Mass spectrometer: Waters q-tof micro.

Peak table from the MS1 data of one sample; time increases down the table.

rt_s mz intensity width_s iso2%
509 861.798 1.4e3 3 -
509 908.852 6.7e3 3 -
509 987.832 2.8e3 1 -
509 605.552 1.8e3 3 -
509 985.914 1.8e3 1 -
510 551.502 2.4e3 2 -
510 1023.905 1.4e3 7 -
510 882.829 4.4e3 3 -
510 579.535 4.2e3 2 7
510 1006.884 1.7e3 2 -
510 987.840 3.0e3 4 -
510 1009.897 4.1e3 8 -
510 963.826 1.9e3 3 -
511 988.839 2.4e3 4 -
511 1008.894 5.9e3 7 -
511 1014.858 1.4e3 7 -
511 886.819 2.9e3 2 -
511 977.791 4.7e3 9 -
511 1004.812 2.0e3 5 -
512 985.892 2.1e3 4 -
512 1029.824 2.1e3 5 -
512 1010.887 1.5e3 2 -
512 962.822 3.8e3 4 -
512 1003.811 2.8e3 5 -
512 589.556 3.2e3 3 -
512 845.792 2.5e3 4 -
512 383.330 1.8e3 3 -
513 1039.868 1.5e3 3 -
513 903.848 4.1e3 4 -
513 1034.908 3.9e3 4 -
513 944.864 5.1e3 5 -
513 923.805 4.8e3 4 -
513 939.783 2.9e3 5 -
513 987.832 2.9e3 6 -
513 846.800 1.8e3 2 -
513 937.806 1.5e3 3 -
513 888.833 3.0e3 5 -
513 701.621 1.8e3 2 -
513 949.818 1.7e3 3 -
513 918.849 1.2e4 4 -
513 696.666 2.3e3 3 -
513 722.682 1.7e3 3 -
514 866.820 6.5e3 6 -
514 370.356 6.5e3 4 -
514 888.841 3.3e3 5 87
514 940.782 2.1e3 3 15
514 920.860 5.1e3 3 -
514 924.807 3.2e3 4 12
514 965.788 1.5e3 3 -
514 859.744 3.2e3 4 -
514 819.781 5.9e3 3 18
514 1029.817 1.6e3 3 -
514 877.835 7.7e3 3 -
514 913.764 3.4e3 4 -
514 1013.850 1.9e3 7 -
514 577.518 1.4e3 2 -
515 858.744 7.6e3 3 -
515 865.835 3.1e3 4 -
515 769.628 1.4e3 3 -
515 748.697 4.0e3 2 14
515 565.552 3.2e3 4 -
515 753.651 2.1e3 3 -
515 897.789 6.2e3 4 -
515 838.814 7.0e3 4 -
515 923.795 2.2e3 2 -
515 853.828 1.9e3 2 -
516 851.814 5.1e3 1 -
516 664.456 2.7e3 13 -
516 551.503 1.9e3 2 -
516 970.894 1.4e3 1 -
516 793.765 5.5e3 2 21
516 865.847 1.4e3 2 -
516 839.815 2.0e3 4 -
516 890.849 1.7e3 4 -
516 831.721 8.9e3 3 25
516 774.714 1.9e3 3 -
517 871.774 3.2e3 3 -
517 914.837 1.9e3 1 -
517 936.793 1.6e3 2 -
517 887.739 2.1e3 2 -
517 960.870 1.5e3 3 -
517 893.804 2.8e3 2 -
517 915.858 2.5e3 5 -
518 965.840 2.3e3 4 -
518 1007.834 1.6e3 2 -
518 910.767 1.4e3 2 -
519 963.835 9.2e3 4 -
519 979.810 8.6e3 4 32
519 864.839 1.5e3 2 -
519 940.867 1.9e3 3 -
519 865.836 1.7e3 1 -
519 975.894 1.5e3 3 -
519 1006.827 2.8e3 5 -
519 1011.940 1.4e3 2 -
519 964.840 6.6e3 4 -
519 999.911 3.5e3 3 -
519 708.507 1.7e3 8 -
519 1025.926 1.4e3 3 -
519 956.792 1.4e3 5 -
519 973.891 6.6e3 4 -
519 919.805 2.0e3 4 -
520 984.896 8.8e3 6 44
520 1011.914 3.6e3 6 19
520 1015.863 2.0e3 4 -
520 989.853 3.9e3 6 37
520 961.888 3.8e3 4 -
520 1005.825 3.5e3 7 -
520 974.896 4.3e3 3 -
520 914.852 3.4e3 6 -
520 956.808 1.9e3 2 -
520 1010.911 5.1e3 5 -
520 1026.927 1.4e3 4 -
520 1060.926 1.4e3 3 -
521 1016.871 1.9e3 2 -
521 1062.938 1.8e3 1 -
521 934.872 1.1e4 4 -
521 949.877 2.1e3 3 -
521 850.822 1.5e3 2 67
521 999.903 1.9e3 6 -
521 1032.842 1.7e3 7 -
521 962.906 1.6e3 2 -
521 708.516 1.4e3 2 -
522 936.881 1.5e3 2 -
522 947.876 9.0e3 3 -
522 961.812 1.4e3 3 -
522 930.792 1.8e3 3 -
522 986.913 1.9e3 2 -
522 1036.926 4.2e3 3 -
523 936.890 1.6e3 3 -
523 1057.855 1.8e3 4 -
523 1062.931 1.8e3 2 -
523 921.861 9.8e3 2 -
523 722.508 2.0e3 18 -
524 1037.931 2.6e3 7 -
524 1031.834 1.8e3 3 -
525 895.807 1.7e3 1 -
525 959.898 1.6e3 1 -
525 972.896 2.6e3 3 -
526 967.809 1.6e3 3 -
526 951.833 1.7e3 4 -
526 890.856 3.2e3 2 -
526 946.882 3.0e3 4 -
526 894.847 1.8e3 2 -
526 911.785 2.6e3 3 -
526 973.904 1.4e3 2 -
526 592.576 1.4e3 4 -
526 1041.878 1.4e3 7 -
527 941.798 1.5e3 3 -
527 920.864 3.8e3 5 -
527 893.868 1.9e3 3 -
527 591.572 4.9e3 3 -
527 895.807 2.3e3 3 -
528 885.770 9.2e3 3 24
528 905.863 4.2e3 3 -
528 847.809 2.9e3 3 -
528 891.855 2.9e3 4 -
528 890.850 2.6e3 2 -
528 750.714 1.6e3 3 -
528 925.818 1.6e3 4 -
528 892.889 1.5e3 3 -
528 722.510 1.8e3 9 -
529 866.845 4.2e3 3 10
529 859.752 9.6e3 3 21
529 880.849 5.1e3 2 -
529 879.850 4.9e3 3 -
529 776.724 2.2e3 3 -
529 895.844 1.6e3 3 -
529 821.796 5.2e3 2 15
529 864.863 3.0e3 1 -
529 894.856 2.4e3 2 -
529 537.524 1.5e3 3 -
529 797.655 1.5e3 2 -
530 828.758 1.9e3 2 -
530 1008.871 2.3e3 1 -
531 1007.841 7.4e3 4 29
531 1012.926 6.4e3 5 -
531 1033.857 2.9e3 6 34
531 859.740 2.6e3 1 -
531 916.878 1.4e3 1 -
531 991.867 7.9e3 3 33
531 854.774 4.8e3 3 21
531 1027.940 2.8e3 4 22
531 1017.886 2.7e3 6 -
531 875.702 1.6e3 2 44
531 965.852 1.2e4 3 30
531 983.828 3.4e3 3 10
531 664.450 1.6e3 2 -
532 1018.885 1.9e3 5 -
532 981.826 1.1e4 3 -
532 1001.922 4.5e3 3 32
532 301.140 1.9e3 7 -
532 1121.946 1.6e3 3 -
532 1069.915 1.6e3 2 -
532 1040.961 1.5e3 2 -
532 1111.904 1.5e3 3 46
532 1090.974 4.0e3 3 -
532 1038.944 3.4e3 3 -
532 1117.998 2.4e3 5 -
532 1095.927 1.8e3 3 -
532 1112.902 1.4e3 3 -
